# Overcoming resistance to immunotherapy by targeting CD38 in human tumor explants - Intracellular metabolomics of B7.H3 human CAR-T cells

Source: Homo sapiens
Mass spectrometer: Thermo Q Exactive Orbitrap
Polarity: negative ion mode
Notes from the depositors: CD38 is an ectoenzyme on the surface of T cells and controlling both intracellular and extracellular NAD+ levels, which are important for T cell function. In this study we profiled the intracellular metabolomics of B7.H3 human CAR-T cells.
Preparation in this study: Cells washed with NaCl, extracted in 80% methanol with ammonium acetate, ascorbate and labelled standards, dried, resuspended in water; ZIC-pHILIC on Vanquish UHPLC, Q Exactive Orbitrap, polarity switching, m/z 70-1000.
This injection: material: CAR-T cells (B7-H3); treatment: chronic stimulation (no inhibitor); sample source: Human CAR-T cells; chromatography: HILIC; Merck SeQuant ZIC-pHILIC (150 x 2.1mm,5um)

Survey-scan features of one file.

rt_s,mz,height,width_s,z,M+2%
263,201.078,3.6e5,13,-,-
263,179.057,3.4e5,16,-,-
263,183.067,2.8e5,17,-,-
263,203.093,2.6e5,16,-,-
263,239.105,2.2e5,13,-,-
263,134.072,2.1e5,14,-,-
263,321.063,2.0e5,10,-,-
263,204.089,1.9e5,19,-,-
263,374.099,1.9e5,25,-,-
263,240.099,1.7e5,16,-,-
264,193.061,1.1e6,31,-,-
264,359.036,3.9e5,25,-,-
265,208.028,1.5e6,21,1,-
267,87.009,1.7e6,25,-,-
267,477.099,3.2e5,12,1,-
267,219.051,2.9e5,38,-,-
267,369.046,2.2e5,13,-,-
267,445.074,1.8e5,9,-,-
268,208.119,2.5e5,16,-,-
269,228.126,1.1e6,55,-,-
269,218.103,7.7e5,39,-,-
269,308.115,4.2e5,60,-,-
270,228.051,7.3e5,14,-,-
270,215.067,3.6e5,23,-,-
270,142.014,3.2e5,9,-,-
271,229.134,3.9e5,59,-,-
271,496.076,2.0e5,13,-,-
274,211.024,7.7e5,10,-,-
274,232.924,7.0e5,5,-,-
274,199.072,5.2e5,25,-,-
274,243.014,2.1e5,12,-,-
275,157.014,2.7e5,46,-,-
277,115.070,1.1e6,14,-,-
277,112.051,7.9e5,15,-,-
277,404.047,2.6e5,12,-,-
278,151.003,1.8e6,24,-,-
278,269.030,9.1e5,27,1,-
278,145.014,8.1e5,29,-,-
278,303.035,5.5e5,23,-,-
278,139.003,3.6e5,30,-,-
278,433.062,3.2e5,22,-,-
278,174.017,3.0e5,23,-,-
279,477.052,1.6e6,24,-,-
279,575.089,7.0e5,16,1,-
279,315.035,5.1e5,23,1,-
279,479.069,2.2e5,31,-,-
279,213.040,2.0e5,38,-,-
281,169.014,1.4e6,24,1,-
281,309.022,1.2e6,22,1,-
281,189.004,9.1e5,32,-,-
281,391.014,7.8e5,29,-,-
281,225.040,6.9e5,27,-,-
281,443.063,6.4e5,16,1,-
281,135.030,4.5e5,25,-,-
281,319.030,4.3e5,22,-,-
281,125.024,4.1e5,34,-,-
281,185.009,3.5e5,21,-,-
281,468.991,3.0e5,25,-,-
281,187.025,2.9e5,29,-,-
281,390.018,2.1e5,27,-,-
281,321.046,2.1e5,28,-,-
281,184.025,1.8e5,32,-,-
282,85.029,1.1e6,23,-,-
282,183.006,2.0e5,20,-,-
282,388.055,1.8e5,16,-,-
284,121.052,1.7e6,5,-,-
284,132.057,1.6e6,5,-,-
284,148.051,1.6e6,5,-,-
284,163.062,1.5e6,5,-,-
284,122.036,1.5e6,5,-,-
284,136.051,1.5e6,5,-,-
284,134.036,1.1e6,5,-,-
284,175.062,9.3e5,6,-,-
284,133.052,8.8e5,5,-,-
284,107.025,8.6e5,5,-,-
284,157.052,8.2e5,5,-,-
284,95.025,7.9e5,5,-,-
284,124.051,7.7e5,5,-,-
284,91.030,7.7e5,5,-,-
284,150.067,7.7e5,5,-,-
284,171.067,7.7e5,5,-,-
284,120.057,7.4e5,5,-,-
284,118.041,7.2e5,5,-,-
284,82.041,7.2e5,5,-,-
284,147.067,7.0e5,5,-,-
284,159.067,6.9e5,5,-,-
284,153.030,6.8e5,36,-,-
284,125.035,6.4e5,5,-,-
284,149.046,5.8e5,5,-,-
284,189.078,5.6e5,6,-,-
284,202.073,5.6e5,5,-,-
284,110.036,5.5e5,5,-,-
284,97.041,5.5e5,5,-,-
284,130.022,5.4e5,19,-,-
284,162.067,5.3e5,5,-,-
284,177.078,5.3e5,6,-,-
284,92.025,5.3e5,5,-,-
284,152.046,5.3e5,8,-,-
284,232.924,5.2e5,6,-,-
284,213.088,5.1e5,16,-,-
